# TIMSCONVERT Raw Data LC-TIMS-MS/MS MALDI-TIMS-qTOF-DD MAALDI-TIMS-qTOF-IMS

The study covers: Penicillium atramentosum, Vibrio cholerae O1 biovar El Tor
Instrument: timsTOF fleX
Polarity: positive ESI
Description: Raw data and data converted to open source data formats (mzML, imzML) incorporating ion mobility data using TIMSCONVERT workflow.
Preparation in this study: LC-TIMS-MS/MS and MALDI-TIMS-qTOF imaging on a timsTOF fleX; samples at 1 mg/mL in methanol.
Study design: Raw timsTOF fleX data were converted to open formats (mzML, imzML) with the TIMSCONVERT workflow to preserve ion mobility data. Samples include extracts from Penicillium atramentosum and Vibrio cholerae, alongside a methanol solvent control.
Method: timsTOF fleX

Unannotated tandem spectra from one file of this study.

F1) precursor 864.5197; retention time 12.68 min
-----
105.0703 ... 100
105.0719 ... 82
105.0735 ... 14
106.0754 ... 10
119.0503 ... 9
121.0640 ... 9
131.0892 ... 14
133.0870 ... 42
133.0888 ... 90
133.0906 ... 20
135.0925 ... 12
145.0978 ... 12
147.0842 ... 10
177.1168 ... 10
199.1398 ... 14
253.1641 ... 13
743.4293 ... 11
862.5887 ... 13
864.5159 ... 22
864.5206 ... 47
864.5252 ... 35
864.5298 ... 74
-----

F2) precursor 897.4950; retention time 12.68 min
-----
133.0870 ... 46
149.0976 ... 28
182.1298 ... 23
199.1376 ... 19
209.1322 ... 20
450.3653 ... 19
649.4705 ... 28
669.3784 ... 14
693.4515 ... 14
781.4275 ... 12
890.5381 ... 15
892.5294 ... 15
892.5435 ... 100
892.5482 ... 12
893.5447 ... 20
894.5228 ... 14
895.5439 ... 14
897.4886 ... 84
897.4933 ... 13
897.4981 ... 62
897.5028 ... 62
897.5076 ... 29
-----

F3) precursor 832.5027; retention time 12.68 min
-----
105.0347 ... 12
105.0687 ... 21
105.0703 ... 100
105.0719 ... 17
105.0735 ... 17
107.9701 ... 12
121.0658 ... 28
121.0693 ... 8
131.0747 ... 9
133.0906 ... 9
149.0996 ... 10
164.0827 ... 13
174.0992 ... 9
176.1045 ... 8
251.1465 ... 11
401.2350 ... 11
578.4288 ... 10
609.3386 ... 9
832.4977 ... 25
832.5023 ... 53
832.5068 ... 82
832.5114 ... 49
-----

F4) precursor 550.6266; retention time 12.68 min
-----
550.6277 ... 35
550.6314 ... 100
550.6351 ... 20
550.6611 ... 1
551.1099 ... 1
-----

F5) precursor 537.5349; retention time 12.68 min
-----
130.1590 ... 13
200.2363 ... 12
281.2964 ... 16
282.2806 ... 20
282.2886 ... 8
283.2824 ... 13
299.3042 ... 22
299.9826 ... 2
503.4875 ... 7
537.5425 ... 100
-----

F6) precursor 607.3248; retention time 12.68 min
-----
146.1218 ... 27
309.2828 ... 25
525.4583 ... 22
529.4105 ... 100
591.4423 ... 33
605.4401 ... 25
607.3312 ... 43
-----

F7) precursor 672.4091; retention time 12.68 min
-----
103.0569 ... 18
105.0703 ... 100
105.0719 ... 92
106.0738 ... 40
106.0754 ... 15
121.0658 ... 36
121.0710 ... 16
133.0851 ... 14
133.0870 ... 20
147.0823 ... 28
374.2207 ... 20
420.0148 ... 15
438.2343 ... 20
507.2923 ... 14
552.3236 ... 15
587.3258 ... 16
655.3837 ... 31
655.3878 ... 25
655.3959 ... 16
672.4073 ... 69
672.4114 ... 82
672.4155 ... 69
-----

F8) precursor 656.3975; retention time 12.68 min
-----
105.0671 ... 30
105.0687 ... 32
105.0703 ... 36
105.0719 ... 100
105.0735 ... 46
121.0658 ... 51
121.0675 ... 66
121.0693 ... 19
121.0779 ... 14
125.0626 ... 13
133.0851 ... 20
133.0870 ... 35
159.1030 ... 12
215.1253 ... 13
367.7317 ... 14
631.3512 ... 14
639.3814 ... 17
647.1488 ... 12
656.3915 ... 40
656.3955 ... 14
656.3996 ... 71
656.4036 ... 58
-----

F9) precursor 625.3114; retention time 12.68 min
-----
355.0786 ... 6
371.1030 ... 6
409.2227 ... 5
422.2654 ... 7
445.1755 ... 8
456.2430 ... 7
487.1552 ... 7
499.2662 ... 6
511.9192 ... 7
623.0758 ... 3
623.2968 ... 7
623.3204 ... 1
623.3796 ... 4
623.3835 ... 9
623.4230 ... 8
625.3104 ... 24
625.3144 ... 20
625.3184 ... 100
-----

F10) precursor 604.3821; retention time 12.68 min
-----
121.0658 ... 18
121.0693 ... 17
121.0745 ... 10
122.0694 ... 7
163.0761 ... 49
177.1294 ... 99
178.1319 ... 11
178.1383 ... 10
207.1032 ... 15
208.1096 ... 15
219.1421 ... 11
263.1650 ... 58
411.2231 ... 7
475.2274 ... 16
475.2343 ... 24
531.2993 ... 13
532.2977 ... 16
543.2990 ... 7
587.3564 ... 15
589.3726 ... 6
602.3915 ... 7
604.3829 ... 100
-----

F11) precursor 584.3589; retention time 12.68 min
-----
105.0331 ... 25
105.0687 ... 16
105.0703 ... 100
105.0719 ... 34
105.0735 ... 19
288.9733 ... 15
401.2889 ... 11
457.2968 ... 20
463.2637 ... 29
463.2773 ... 40
471.2225 ... 14
480.2875 ... 19
499.2697 ... 24
518.3608 ... 14
551.3510 ... 12
567.3391 ... 16
567.3429 ... 16
568.3333 ... 15
568.3558 ... 15
582.3653 ... 15
584.3539 ... 14
584.3615 ... 23
-----

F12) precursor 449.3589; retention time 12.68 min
-----
253.2898 ... 1
300.2947 ... 1
415.4028 ... 1
433.3618 ... 1
434.3987 ... 1
449.3597 ... 30
449.3631 ... 100
-----

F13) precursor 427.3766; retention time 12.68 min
-----
97.0648 ... 12
97.0679 ... 19
97.1022 ... 58
98.0685 ... 25
107.0869 ... 19
107.0885 ... 14
112.1193 ... 16
119.0882 ... 14
121.1040 ... 20
121.1058 ... 27
139.1114 ... 21
139.1132 ... 32
139.1170 ... 13
185.1170 ... 36
185.1191 ... 100
185.1213 ... 25
186.1246 ... 16
343.1357 ... 12
360.1438 ... 14
371.1670 ... 30
-----

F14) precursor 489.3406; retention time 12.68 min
-----
165.0740 ... 21
222.8845 ... 14
431.3148 ... 11
441.2632 ... 14
489.3446 ... 100
-----

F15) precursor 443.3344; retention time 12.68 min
-----
98.9846 ... 11
101.0978 ... 18
118.0798 ... 12
149.0976 ... 8
165.0923 ... 7
199.0751 ... 10
243.0981 ... 6
267.1948 ... 6
271.1252 ... 6
284.1795 ... 7
299.1621 ... 46
315.1829 ... 28
316.1824 ... 9
321.2464 ... 8
362.1048 ... 8
385.2788 ... 9
399.2528 ... 100
400.2512 ... 12
400.2607 ... 10
427.3006 ... 8
427.3104 ... 20
443.3369 ... 58
-----

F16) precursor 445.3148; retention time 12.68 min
-----
116.0554 ... 14
119.0865 ... 9
311.1308 ... 5
346.2162 ... 4
399.2465 ... 12
400.2544 ... 9
403.0255 ... 6
416.2535 ... 9
445.3089 ... 62
445.3189 ... 100
-----

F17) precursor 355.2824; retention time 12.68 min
-----
114.0924 ... 8
157.1357 ... 4
308.2942 ... 8
312.2971 ... 4
355.2781 ... 60
355.2811 ... 41
355.2841 ... 100
355.2870 ... 64
-----

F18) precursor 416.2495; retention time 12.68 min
-----
133.0870 ... 59
133.0888 ... 24
177.1126 ... 25
177.1147 ... 50
177.1189 ... 19
178.1193 ... 20
189.0530 ... 28
204.0693 ... 19
221.1468 ... 20
241.0500 ... 25
265.1658 ... 25
331.9871 ... 21
344.9501 ... 20
371.2217 ... 36
371.2248 ... 20
371.2278 ... 22
371.2309 ... 100
371.2400 ... 20
372.2241 ... 27
399.2244 ... 25
399.2275 ... 22
399.2307 ... 28
-----

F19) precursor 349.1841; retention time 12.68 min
-----
264.8571 ... 5
282.9820 ... 3
317.1188 ... 4
349.1835 ... 31
349.1864 ... 100
-----

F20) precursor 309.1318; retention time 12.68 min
-----
117.0688 ... 9
117.0928 ... 5
133.0870 ... 2
143.1211 ... 6
197.1534 ... 8
213.1136 ... 10
309.1327 ... 100
309.1355 ... 79
-----

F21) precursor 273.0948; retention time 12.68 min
-----
117.9596 ... 5
231.8627 ... 24
251.8708 ... 28
273.0933 ... 100
-----

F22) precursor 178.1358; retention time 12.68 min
-----
97.0804 ... 6
109.0665 ... 4
121.0779 ... 6
122.0711 ... 8
125.1086 ... 3
133.0833 ... 8
135.0944 ... 12
135.0962 ... 11
147.0938 ... 7
176.1213 ... 5
178.1340 ... 74
178.1361 ... 100
178.1383 ... 34
-----

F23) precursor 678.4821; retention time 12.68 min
-----
96.9216 ... 34
100.1135 ... 51
117.0928 ... 31
121.0640 ... 39
133.0906 ... 29
146.1084 ... 37
301.1634 ... 28
449.3631 ... 33
451.3719 ... 28
503.2393 ... 34
509.3160 ... 28
533.2205 ... 30
535.3135 ... 25
663.4550 ... 35
672.4523 ... 41
672.5302 ... 36
673.5182 ... 28
674.5357 ... 29
676.4742 ... 41
678.4774 ... 37
678.4815 ... 50
678.4897 ... 100
-----

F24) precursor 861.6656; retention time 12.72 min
-----
97.1022 ... 17
97.1038 ... 9
109.0995 ... 11
117.0962 ... 21
133.0851 ... 7
133.0870 ... 30
133.0906 ... 14
134.0952 ... 18
157.1238 ... 10
200.2385 ... 100
200.2407 ... 76
200.2430 ... 34
200.2452 ... 22
201.2438 ... 8
227.1680 ... 11
311.3037 ... 8
449.3631 ... 10
774.5910 ... 9
791.5673 ... 10
859.6580 ... 13
859.7645 ... 10
861.6747 ... 5
-----

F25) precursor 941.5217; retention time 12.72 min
-----
105.0719 ... 11
107.0754 ... 12
129.9896 ... 15
375.9683 ... 6
385.2198 ... 10
443.3203 ... 9
448.1278 ... 10
742.4171 ... 10
813.4081 ... 9
840.3356 ... 4
938.5820 ... 9
939.5311 ... 7
939.5844 ... 12
939.6086 ... 11
941.5084 ... 22
941.5133 ... 25
941.5181 ... 30
941.5230 ... 74
941.5278 ... 100
941.5327 ... 32
-----

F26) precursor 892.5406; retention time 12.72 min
-----
103.0761 ... 18
105.0654 ... 17
105.0687 ... 25
105.0703 ... 35
105.0719 ... 64
105.0735 ... 54
121.0640 ... 16
121.0675 ... 18
133.0870 ... 65
133.0888 ... 45
133.0906 ... 18
134.0915 ... 23
147.0842 ... 20
149.1015 ... 19
181.0927 ... 18
209.1207 ... 31
892.5294 ... 27
892.5341 ... 48
892.5388 ... 42
892.5435 ... 100
892.5482 ... 40
892.5529 ... 27
-----

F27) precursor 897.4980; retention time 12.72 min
-----
133.0888 ... 18
135.0962 ... 19
200.2385 ... 21
225.1338 ... 22
681.3783 ... 21
763.4121 ... 8
764.4341 ... 13
764.4516 ... 23
765.5093 ... 18
814.3639 ... 12
853.0497 ... 8
878.5347 ... 11
880.6109 ... 21
891.5146 ... 7
892.5341 ... 16
892.5671 ... 17
895.4352 ... 12
897.4886 ... 72
897.4933 ... 33
897.4981 ... 36
897.5028 ... 100
897.5076 ... 36
-----

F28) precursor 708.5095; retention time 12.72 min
-----
95.9997 ... 4
495.2807 ... 11
607.3896 ... 17
608.4027 ... 24
647.4222 ... 22
663.4428 ... 10
663.4591 ... 57
664.4567 ... 27
664.8275 ... 9
665.4673 ... 28
666.4664 ... 11
708.5092 ... 100
-----

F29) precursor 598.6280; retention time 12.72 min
-----
598.6275 ... 35
598.6314 ... 100
598.6353 ... 15
598.6624 ... 3
598.6662 ... 3
-----

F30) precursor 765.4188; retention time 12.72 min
-----
103.0761 ... 6
124.0802 ... 12
158.0959 ... 10
469.2863 ... 12
507.1429 ... 6
511.3401 ... 4
543.3027 ... 4
543.3211 ... 8
608.3325 ... 9
609.3424 ... 7
649.2570 ... 6
695.3629 ... 8
709.3675 ... 7
725.4002 ... 5
743.4336 ... 7
744.4594 ... 6
763.4121 ... 10
763.4339 ... 5
763.4907 ... 5
765.4175 ... 47
765.4219 ... 100
765.4263 ... 45
-----
